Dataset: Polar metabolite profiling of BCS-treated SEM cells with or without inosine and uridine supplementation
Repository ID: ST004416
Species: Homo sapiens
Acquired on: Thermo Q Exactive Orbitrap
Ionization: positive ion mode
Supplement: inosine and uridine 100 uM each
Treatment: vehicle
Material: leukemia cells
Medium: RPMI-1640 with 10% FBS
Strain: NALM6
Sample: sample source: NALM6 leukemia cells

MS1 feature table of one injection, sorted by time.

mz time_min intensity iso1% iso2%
377.233 4.57 8.8e4 - -
414.787 4.57 8.5e4 - -
404.308 4.57 7.4e4 - -
312.126 4.57 6.5e4 - -
155.107 4.57 6.3e4 - -
813.974 4.58 7.2e5 27 -
158.190 4.58 2.6e5 - -
810.055 4.58 2.0e5 - -
472.275 4.58 1.5e5 - -
693.408 4.58 1.0e5 - -
160.043 4.58 9.8e4 - -
134.108 4.58 9.0e4 - -
256.227 4.58 8.8e4 - -
772.583 4.58 8.5e4 - -
76.076 4.58 8.2e4 - -
353.324 4.58 6.8e4 - -
115.075 4.58 6.4e4 - -
266.088 4.60 2.5e5 - -
134.106 4.60 1.7e5 - -
150.104 4.60 1.5e5 - -
811.601 4.60 9.3e4 - -
447.346 4.60 7.9e4 - -
561.331 4.60 7.0e4 - -
193.090 4.62 2.7e5 - -
459.974 4.62 9.6e4 - -
768.586 4.62 9.5e4 - -
310.310 4.62 9.2e4 - -
84.508 4.62 8.5e4 - -
468.388 4.62 7.3e4 - -
89.995 4.64 4.0e5 - -
414.222 4.64 3.7e5 - -
180.146 4.64 1.5e5 - -
414.066 4.64 1.3e5 - -
118.051 4.64 1.3e5 - -
114.055 4.64 9.2e4 - -
658.509 4.64 8.1e4 - -
413.787 4.66 4.5e5 - -
103.500 4.66 3.4e5 - -
414.050 4.66 3.3e5 - -
413.951 4.66 2.9e5 - -
395.994 4.66 2.0e5 - -
413.768 4.66 1.7e5 - -
113.071 4.66 5.2e4 - -
830.032 4.68 1.5e5 - -
651.397 4.68 1.0e5 - -
118.082 4.70 2.7e5 - -
132.097 4.70 2.4e5 - -
653.927 4.70 8.5e4 - -
355.223 4.70 6.7e4 - -
354.120 4.70 6.5e4 - -
101.071 4.70 5.6e4 - -
414.042 4.72 5.5e5 - -
90.218 4.72 1.6e5 - -
139.113 4.72 1.5e5 - -
398.976 4.72 1.3e5 - -
813.617 4.72 7.5e4 - -
170.045 4.72 7.2e4 - -
72.044 4.72 7.1e4 - -
138.116 4.74 8.7e5 - -
132.107 4.74 1.9e5 - -
414.058 4.74 1.6e5 - -
829.528 4.74 1.4e5 - -
119.093 4.74 8.3e4 - -
84.508 4.74 7.4e4 - -
675.438 4.74 7.4e4 - -
90.330 4.74 6.6e4 - -
741.478 4.76 2.4e5 66 -
118.090 4.76 2.0e5 - -
120.090 4.76 1.5e5 - -
851.541 4.76 1.2e5 - -
254.107 4.76 9.4e4 - -
430.001 4.78 4.5e5 - -
173.128 4.78 2.0e5 - -
271.038 4.78 1.6e5 - -
133.099 4.78 1.4e5 - -
811.600 4.78 7.8e4 - -
269.211 4.78 6.4e4 - -
84.508 4.80 9.3e4 - -
675.940 4.80 7.3e4 - -
665.463 4.80 5.7e4 - -
414.234 4.81 5.5e5 - -
413.774 4.81 4.3e5 - -
118.120 4.81 1.6e5 - -
132.142 4.81 1.1e5 - -
302.052 4.81 1.1e5 - -
415.230 4.81 1.1e5 - -
132.143 4.83 1.3e5 - -
477.950 4.83 1.3e5 - -
225.087 4.83 9.9e4 - -
209.044 4.83 8.0e4 - -
74.087 4.85 6.9e4 - -
231.097 4.87 5.7e5 - -
431.093 4.87 3.6e5 - -
132.107 4.87 1.8e5 - -
132.098 4.87 1.7e5 - -
697.953 4.87 1.2e5 - -
355.005 4.87 1.2e5 - -
139.125 4.87 1.1e5 - -
470.069 4.87 1.1e5 - -
230.066 4.87 1.1e5 - -
